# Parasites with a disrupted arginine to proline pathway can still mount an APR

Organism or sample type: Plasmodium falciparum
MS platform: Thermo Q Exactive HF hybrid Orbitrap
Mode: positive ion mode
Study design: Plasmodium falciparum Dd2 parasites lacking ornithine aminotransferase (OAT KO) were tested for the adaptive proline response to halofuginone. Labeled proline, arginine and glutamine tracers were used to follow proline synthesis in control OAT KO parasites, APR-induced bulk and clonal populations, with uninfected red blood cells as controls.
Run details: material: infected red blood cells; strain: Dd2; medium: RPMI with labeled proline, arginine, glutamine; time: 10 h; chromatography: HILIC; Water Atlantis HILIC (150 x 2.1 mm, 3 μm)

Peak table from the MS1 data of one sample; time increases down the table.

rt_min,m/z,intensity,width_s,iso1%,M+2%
0.44,124.087,3.9e6,1,6,-
0.44,198.185,2.8e6,1,11,-
0.44,100.075,2.5e6,1,-,-
0.44,212.074,2.3e6,1,8,-
0.44,196.169,1.9e6,1,13,-
0.44,84.056,1.3e6,1,-,-
0.44,77.038,1.2e6,1,-,-
0.44,161.082,1.1e6,1,7,-
0.44,81.045,8.9e5,1,-,-
0.44,179.093,6.7e5,1,-,-
0.44,107.060,5.7e5,1,-,-
0.44,160.023,5.7e5,1,-,-
0.44,149.082,4.3e5,1,-,-
0.48,141.000,2.6e6,2,6,4
0.48,145.170,2.3e6,1,-,-
0.48,194.154,5.2e5,21,-,-
0.48,196.169,4.0e6,1,13,-
0.48,118.065,1.4e6,2,8,-
0.48,195.087,9.9e5,1,-,-
0.48,77.038,8.7e5,2,7,-
0.48,215.089,7.3e5,1,-,-
0.48,212.074,6.4e5,2,11,17
0.49,100.076,3.5e6,2,6,-
0.49,231.116,1.8e6,1,9,4
0.49,173.201,1.0e6,2,-,-
0.49,279.093,8.0e5,17,23,-
0.49,163.133,5.1e5,7,11,-
0.49,171.149,4.8e5,6,10,-
0.49,128.143,2.3e6,1,-,-
0.49,145.170,1.8e6,2,-,-
0.50,103.131,2.8e6,2,-,-
0.51,198.185,3.8e6,2,1,-
0.51,195.088,8.5e5,2,-,-
0.52,118.123,1.6e6,1,-,-
0.53,103.131,3.2e6,1,-,-
0.53,173.201,1.3e6,2,11,-
0.55,116.107,4.1e5,6,-,-
0.55,118.123,1.8e6,2,8,-
0.55,173.201,1.3e6,4,-,-
0.55,128.143,3.6e6,5,9,-
0.55,75.100,2.3e6,4,-,-
0.55,145.170,1.8e6,3,9,-
0.55,169.170,1.2e6,11,-,-
0.56,100.076,2.8e6,3,-,-
0.57,145.170,1.5e6,2,-,-
0.57,216.085,6.3e5,3,-,-
0.58,171.185,3.3e6,4,-,-
0.58,146.154,8.2e5,10,9,-
0.58,118.123,1.8e6,3,-,-
0.58,202.236,1.1e6,4,7,-
0.59,130.159,4.9e5,8,-,-
0.60,128.143,3.2e6,1,-,-
0.61,100.112,2.0e6,3,-,-
0.61,118.065,5.0e5,2,-,-
0.61,141.000,4.1e5,6,-,-
0.62,171.185,2.8e6,2,-,-
0.62,130.159,4.8e5,2,-,-
0.62,198.185,3.5e6,2,-,-
0.62,100.076,2.7e6,2,-,-
0.62,202.236,8.3e5,3,-,-
0.64,103.131,3.1e6,2,-,-
0.64,118.123,1.6e6,1,-,-
0.65,202.236,6.5e5,1,-,-
0.66,118.123,1.5e6,1,-,-
0.66,100.112,1.6e6,7,-,-
0.67,103.131,2.9e6,2,-,-
0.67,100.076,2.6e6,2,-,-
0.67,158.027,1.1e6,1,-,-
0.68,198.185,3.3e6,1,-,-
0.70,145.170,1.3e6,2,-,-
0.70,173.201,8.7e5,4,-,-
0.70,118.065,5.0e5,3,-,-
0.70,118.123,1.4e6,2,-,-
0.73,118.123,1.4e6,4,-,-
0.74,100.076,2.6e6,2,-,-
0.74,202.236,4.8e5,2,-,-
0.74,118.065,4.3e5,2,-,-
0.76,158.027,1.2e6,4,-,-
0.76,216.085,7.0e5,5,-,-
0.76,141.000,4.2e5,8,-,-
0.77,125.090,4.4e5,2,-,-
0.77,198.185,3.3e6,1,-,-
0.77,145.170,1.1e6,2,-,-
0.78,296.045,2.1e6,33,-,-
0.78,146.154,5.5e5,5,-,-
0.78,100.112,1.4e6,1,-,-
0.78,169.170,5.7e5,11,-,-
0.78,125.090,5.2e5,3,-,-
0.78,118.065,4.3e5,3,-,-
0.81,198.185,3.6e6,4,-,-
0.81,100.075,2.7e6,3,-,-
0.81,196.169,2.6e6,8,-,-
0.81,145.170,1.1e6,1,-,-
0.82,100.112,1.4e6,11,-,-
0.82,118.123,1.2e6,2,-,-
0.82,201.232,4.0e6,2,13,-
0.83,196.169,2.6e6,2,-,-
0.84,125.090,4.7e5,2,-,-
0.84,216.085,5.1e5,2,-,-
0.84,118.123,1.2e6,9,-,-
0.85,145.170,1.0e6,5,-,-
0.86,171.185,1.6e6,27,-,-
0.86,201.232,3.8e6,32,-,-
0.86,196.169,2.6e6,2,-,-
0.88,195.088,1.3e6,10,-,-
0.88,158.027,9.3e5,6,-,-
0.89,125.090,6.2e5,1,-,-
0.90,158.027,1.1e6,3,-,-
0.90,118.065,4.4e5,2,-,-
0.91,100.076,2.7e6,2,-,-
0.91,146.154,4.7e5,7,-,-
0.92,199.189,4.6e5,2,-,-
0.93,145.170,9.5e5,1,-,-
0.94,216.085,6.1e5,4,-,-
0.94,118.065,4.6e5,4,-,-
0.94,141.000,4.0e5,3,10,-
0.95,153.077,4.0e5,3,-,-
0.96,145.170,8.4e5,2,-,-
0.96,125.090,6.3e5,1,-,-
0.96,173.201,4.7e5,2,-,-
0.96,169.170,4.5e5,7,-,-
0.98,100.076,2.8e6,5,-,-
0.98,128.143,1.4e6,1,-,-
0.99,195.088,1.5e6,3,-,-
0.99,75.100,1.1e6,4,-,-
0.99,173.201,4.4e5,2,-,-
0.99,118.065,4.3e5,3,-,-
0.99,118.123,8.6e5,3,-,-
1.00,100.076,2.6e6,2,-,-
1.00,125.090,7.5e5,3,4,3
1.01,100.075,2.5e6,1,7,-
1.02,158.027,8.2e5,2,-,-
1.02,125.090,7.1e5,1,-,-
1.02,118.065,4.3e5,3,-,-
1.02,100.076,2.8e6,2,6,-
1.03,198.185,3.7e6,11,-,-
1.03,196.169,3.0e6,9,-,-
1.03,216.085,5.2e5,6,-,-
1.05,100.076,2.8e6,3,-,-
1.05,196.169,2.9e6,13,-,-
1.05,145.170,6.8e5,2,-,-
1.05,118.065,4.3e5,1,-,-
1.06,118.123,7.2e5,1,-,-
1.08,125.090,8.4e5,1,-,-
1.09,195.088,1.6e6,4,-,-
1.09,100.112,9.5e5,3,-,-
1.09,118.123,7.0e5,2,-,-
1.09,153.077,4.3e5,3,-,-
1.09,158.027,9.1e5,3,-,-
1.09,75.100,8.7e5,1,2,-
1.11,202.236,4.3e5,8,-,-
1.12,128.143,1.4e6,10,-,-
1.12,146.154,4.0e5,7,-,-
1.12,195.088,1.7e6,1,-,-
1.12,118.065,4.0e5,2,-,-
1.13,272.969,4.6e5,12,-,-
1.13,198.185,3.7e6,7,14,-
1.13,100.112,8.2e5,2,-,-
1.13,173.201,4.1e5,19,-,-
1.14,250.987,1.7e6,3,-,-
1.14,195.088,1.7e6,1,-,-
1.15,100.075,2.7e6,2,-,-
1.15,118.123,5.7e5,6,-,-
1.16,100.076,2.8e6,2,-,-
1.17,158.027,1.0e6,5,-,-
1.17,216.085,6.5e5,11,-,-
1.17,118.065,4.6e5,4,-,-
1.18,153.077,5.0e5,4,-,-
1.19,199.189,4.2e5,2,-,-
1.21,158.027,1.0e6,2,-,-
1.23,100.075,2.8e6,3,-,-
1.24,153.077,5.1e5,3,-,-
1.24,118.123,4.6e5,11,-,-
1.25,195.088,1.9e6,7,-,-
1.25,198.185,3.6e6,7,-,-
1.25,158.027,8.8e5,2,-,-
1.25,153.077,5.0e5,2,-,-
1.25,118.065,4.5e5,3,-,-
1.25,202.236,4.3e5,16,-,-
1.26,100.112,6.4e5,2,-,-
1.27,198.185,3.8e6,1,-,-
1.27,296.045,3.9e6,2,-,-
1.27,118.065,4.1e5,1,-,-
1.28,198.185,3.9e6,3,-,-
1.28,125.090,1.2e6,3,-,-
1.29,196.169,2.8e6,7,-,-
1.29,195.088,1.8e6,6,-,-
1.29,128.143,1.2e6,3,-,-
1.30,171.185,1.3e6,6,-,-
1.30,125.090,1.2e6,2,-,-
1.30,357.277,7.5e5,11,-,-
1.32,100.075,2.8e6,4,-,-
1.32,355.062,2.5e6,14,21,-
1.32,128.143,1.1e6,6,-,-
1.32,364.341,8.4e5,7,21,-
1.32,153.077,5.7e5,4,-,-
1.32,489.356,5.3e5,7,23,-
1.32,341.103,4.4e5,10,8,-
1.32,324.076,4.4e5,9,-,-
1.32,158.027,1.0e6,2,-,-
1.32,118.065,4.5e5,3,-,-
1.34,100.076,2.8e6,3,-,-
1.37,118.065,4.6e5,2,-,-
1.37,100.076,3.0e6,1,-,-
1.37,198.185,4.0e6,3,14,-
1.37,216.085,6.0e5,15,-,-
1.38,100.076,2.7e6,2,-,-
1.38,250.987,2.8e6,24,-,-
1.39,158.027,7.5e5,1,-,-
1.40,408.367,6.2e5,6,-,-
1.40,198.185,4.1e6,2,-,-
1.41,269.034,1.0e6,11,-,-
1.41,158.027,8.9e5,3,-,-
1.42,100.076,2.7e6,2,-,-
1.42,519.015,5.0e5,3,-,-
1.42,473.957,4.9e5,3,-,-
1.42,265.003,3.0e6,3,3,-
1.43,100.075,2.9e6,3,-,-
1.43,196.169,2.9e6,1,-,-
1.44,153.077,5.9e5,6,-,-
1.45,196.169,3.1e6,1,-,-
1.45,195.088,2.0e6,6,9,-
1.45,125.090,1.4e6,1,-,-
1.45,118.065,4.4e5,2,-,-
1.45,153.077,6.6e5,5,8,-
1.46,125.090,1.4e6,1,-,-
1.47,158.027,8.6e5,3,-,-
1.48,186.221,1.0e6,16,-,-
1.48,118.065,4.4e5,1,-,-
1.49,128.143,6.6e5,3,-,-
1.52,158.027,8.7e5,2,-,-
1.52,118.065,4.4e5,5,-,-
1.54,100.075,3.0e6,2,-,-
1.55,158.027,1.0e6,2,-,-
1.55,216.085,6.2e5,4,-,-
1.55,196.169,3.3e6,8,-,-
1.55,128.143,5.4e5,4,-,-
1.57,100.076,3.0e6,4,-,-
1.57,158.027,1.1e6,6,-,-
1.58,74.096,2.7e6,1,-,-
1.58,171.185,4.2e5,8,-,-
1.58,125.090,1.5e6,2,3,-
1.59,100.076,2.8e6,2,-,-
1.59,74.096,2.3e6,2,-,-
1.60,201.232,1.1e6,8,-,-
1.60,198.185,3.8e6,2,-,-
1.60,196.169,3.0e6,2,-,-
1.61,216.085,5.7e5,2,-,-
1.62,153.077,5.0e5,2,-,-
1.63,102.128,3.6e6,2,-,-
1.63,153.077,5.1e5,12,-,-
1.66,216.085,5.9e5,20,-,-
1.66,195.088,1.2e6,1,-,-
1.66,640.588,6.4e5,3,-,-
1.67,198.185,3.3e6,1,-,-
1.67,532.439,1.6e6,3,33,5
1.67,686.570,8.4e5,3,50,-
1.67,515.412,8.0e5,3,-,-
1.67,662.572,7.7e5,3,49,-
1.67,684.201,7.0e5,3,60,40
1.67,688.587,4.7e5,3,41,16
1.67,684.554,4.7e5,4,-,-
1.68,638.571,2.2e6,4,44,-
1.68,636.555,2.7e6,4,43,-
1.68,610.183,1.1e6,3,47,28
1.68,658.539,9.8e5,4,44,-
1.69,634.539,1.9e6,4,42,-
1.69,660.555,1.6e6,4,42,-
1.69,663.452,9.0e5,4,44,12
1.69,536.165,6.9e5,4,44,28
1.69,632.524,6.1e5,4,41,-
1.69,339.288,1.7e6,5,22,3
1.69,612.555,8.7e5,4,44,9
1.69,610.539,7.7e5,4,43,-
1.69,313.273,7.2e5,13,23,-
1.69,337.273,4.2e5,6,23,-
1.70,149.023,8.6e5,1,-,-
1.71,196.170,2.7e6,4,-,-
1.72,198.185,3.4e6,3,-,-
1.72,447.346,1.0e6,4,27,4
1.72,382.342,8.4e5,4,24,-
1.72,149.023,3.2e6,1,-,-
1.72,682.361,2.4e6,3,39,8
1.72,201.232,7.8e5,7,-,-
1.72,371.315,6.6e5,4,25,-
1.72,398.337,5.5e5,4,22,-
1.72,419.315,4.6e5,4,28,-
1.73,409.182,7.6e5,4,17,19
1.73,198.185,3.3e6,3,-,-
1.73,196.169,2.6e6,2,-,-
1.74,463.331,8.6e5,5,34,7
1.74,363.252,8.8e5,5,24,-
1.75,421.284,9.3e5,5,-,-
1.75,436.341,5.8e5,5,26,-
1.76,171.138,1.3e6,4,11,-
1.76,383.330,1.2e6,5,27,-
1.76,403.304,4.4e5,5,27,-
1.77,528.425,1.5e6,6,-,-
1.77,526.410,5.9e5,5,33,-
1.77,530.441,5.8e5,5,33,-
1.77,448.362,4.1e5,4,-,-
1.78,100.075,2.2e6,1,-,-
1.78,172.115,1.7e6,7,9,-
1.78,251.046,7.8e5,3,11,-
1.79,149.023,3.7e6,2,8,-
1.79,502.409,1.1e6,6,29,-
1.79,229.143,5.2e5,8,17,-
1.79,529.429,4.8e5,6,-,-
1.79,621.309,4.2e5,4,39,-
1.80,163.075,3.3e6,2,11,-
1.80,279.158,1.2e6,5,19,-
1.80,343.153,1.2e6,3,22,-
1.80,116.053,4.8e5,7,-,-
1.80,313.143,4.2e5,3,15,-
1.80,713.654,4.0e5,3,48,-
1.80,360.180,4.0e5,3,-,-
1.82,512.300,1.4e6,4,31,7
1.82,325.236,1.4e6,4,23,-
1.82,307.226,1.3e6,4,-,-
1.82,447.382,1.2e6,4,28,5
1.82,157.122,1.1e6,4,10,-
1.82,313.237,1.0e6,5,20,-
1.82,546.284,9.8e5,3,35,-
1.82,683.606,6.1e5,3,52,-
1.82,478.315,4.5e5,4,30,-
1.83,149.060,8.4e5,3,10,-
1.83,295.226,7.9e5,9,-,-
1.83,330.263,6.9e5,7,17,-
1.83,279.231,4.2e5,7,19,-
1.83,657.592,2.2e6,4,44,12
1.83,730.680,7.2e5,5,43,12
1.83,438.226,4.0e5,4,33,-
1.84,223.988,6.6e5,6,-,-
1.85,149.096,8.1e5,10,10,-
1.85,638.571,9.2e5,4,42,-
1.85,612.555,7.4e5,3,41,-
1.85,448.305,7.6e5,4,27,-
1.85,270.279,5.6e5,4,18,-
1.86,250.987,1.5e6,5,-,-
1.86,421.316,9.4e5,3,25,-
1.87,393.285,3.6e6,4,22,3
1.87,376.258,1.5e6,4,23,-
1.87,699.602,5.0e5,5,47,-
1.87,620.363,4.7e5,3,34,-
1.87,729.649,4.6e5,3,54,-
1.87,255.159,4.4e5,8,-,-
1.87,157.049,8.7e5,4,9,-
1.87,449.148,6.1e5,3,16,-
1.87,267.195,5.5e5,6,17,-
1.87,345.226,4.6e5,3,26,-
1.88,277.128,2.5e6,4,13,-
1.88,203.091,9.3e5,4,10,-
1.88,285.205,4.2e5,6,19,-
1.89,88.021,1.3e6,6,-,-
1.90,77.957,1.2e6,2,-,-
1.90,630.617,1.6e6,3,43,9
1.90,746.676,1.4e6,3,48,13
1.90,78.068,5.8e5,3,-,-
1.91,646.612,2.7e6,3,50,-
1.91,77.956,1.2e6,2,-,-
1.91,628.601,1.1e6,3,45,-
1.91,317.195,6.7e5,3,18,-
1.91,297.242,6.0e5,10,22,-
1.91,299.185,5.1e5,3,16,-
1.91,98.984,1.6e6,3,-,-
1.91,211.109,9.6e5,3,9,-
1.92,156.138,1.1e6,3,10,-
1.92,174.149,8.8e5,3,9,-
1.92,127.112,4.4e5,5,-,-
1.93,620.596,5.0e5,3,51,-
1.93,450.269,4.4e5,4,36,-
1.94,239.164,5.3e5,5,15,-
1.94,225.148,4.7e5,6,-,-
1.94,119.086,1.1e6,1,-,-
1.94,417.335,4.5e5,3,27,-
1.94,115.075,1.4e6,3,7,-
1.94,269.211,7.7e5,3,-,-
1.95,641.259,8.5e5,4,42,-
1.95,566.550,5.7e5,3,35,-
1.96,135.080,1.9e6,1,-,-
1.97,538.519,3.3e6,3,39,5
1.97,520.508,2.1e6,3,32,8
1.97,536.503,5.3e5,3,32,-
1.97,444.307,5.3e5,3,22,-
1.97,540.535,5.0e5,2,-,-
1.97,100.075,2.7e6,11,-,-
1.97,107.085,1.9e6,2,-,-
1.98,437.192,3.2e6,2,23,4
1.98,163.075,2.2e6,3,12,-
1.98,239.127,1.4e6,3,17,-
1.98,637.622,9.3e5,2,54,-
1.98,488.300,9.1e5,3,33,-
1.98,275.257,4.5e5,3,-,-
1.98,397.200,2.4e6,3,24,-
1.98,295.117,2.1e6,3,21,-
1.98,91.054,1.7e6,3,-,-
1.98,103.801,1.4e6,3,-,-
1.98,103.802,1.3e6,3,-,-
1.98,74.096,1.1e6,7,-,-
1.98,108.058,8.1e5,3,-,-
